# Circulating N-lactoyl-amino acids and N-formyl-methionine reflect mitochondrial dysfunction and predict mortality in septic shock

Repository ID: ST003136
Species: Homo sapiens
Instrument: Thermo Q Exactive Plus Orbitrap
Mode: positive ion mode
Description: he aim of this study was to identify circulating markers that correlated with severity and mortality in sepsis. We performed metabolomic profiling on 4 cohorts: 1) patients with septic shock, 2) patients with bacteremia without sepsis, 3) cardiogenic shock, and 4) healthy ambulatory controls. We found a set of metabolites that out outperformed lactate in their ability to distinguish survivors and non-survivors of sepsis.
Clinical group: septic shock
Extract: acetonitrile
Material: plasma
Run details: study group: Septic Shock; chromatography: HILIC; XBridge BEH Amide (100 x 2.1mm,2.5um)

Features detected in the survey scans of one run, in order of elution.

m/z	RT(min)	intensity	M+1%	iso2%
200.128	4.57	2.6e5	-	-
580.144	4.57	1.5e5	29	-
470.192	4.57	1.4e5	-	-
200.092	4.57	1.3e5	-	-
366.094	4.57	1.2e5	-	-
224.113	4.57	8.9e4	-	-
189.123	4.57	8.3e4	-	-
159.065	4.57	8.2e4	-	-
163.053	4.57	8.1e4	-	-
195.113	4.57	7.9e4	-	-
209.996	4.57	7.3e4	-	-
234.087	4.57	5.1e4	-	-
153.066	4.59	4.8e4	-	-
104.058	4.59	3.9e4	-	-
104.115	4.61	1.3e5	-	-
372.114	4.61	7.4e4	-	-
935.317	4.61	7.0e4	-	-
610.357	4.61	6.9e4	-	-
350.121	4.63	8.0e5	17	-
241.069	4.63	6.0e5	15	-
481.132	4.63	4.7e5	29	-
356.141	4.63	4.5e5	-	-
338.236	4.63	3.1e5	-	-
335.217	4.63	2.3e5	-	-
128.953	4.63	1.4e5	-	-
553.207	4.63	9.4e4	-	-
372.102	4.63	9.1e4	-	-
503.114	4.63	8.8e4	-	-
199.180	4.63	4.6e4	-	-
334.159	4.65	7.5e5	10	-
340.169	4.65	6.5e5	17	-
422.114	4.65	4.6e5	-	-
236.162	4.65	3.5e5	-	-
247.201	4.65	3.4e5	-	-
273.121	4.65	3.3e5	-	-
767.348	4.65	2.5e5	34	-
260.149	4.65	2.3e5	-	-
298.121	4.65	2.1e5	-	-
767.308	4.65	1.8e5	-	-
194.045	4.65	1.5e5	-	-
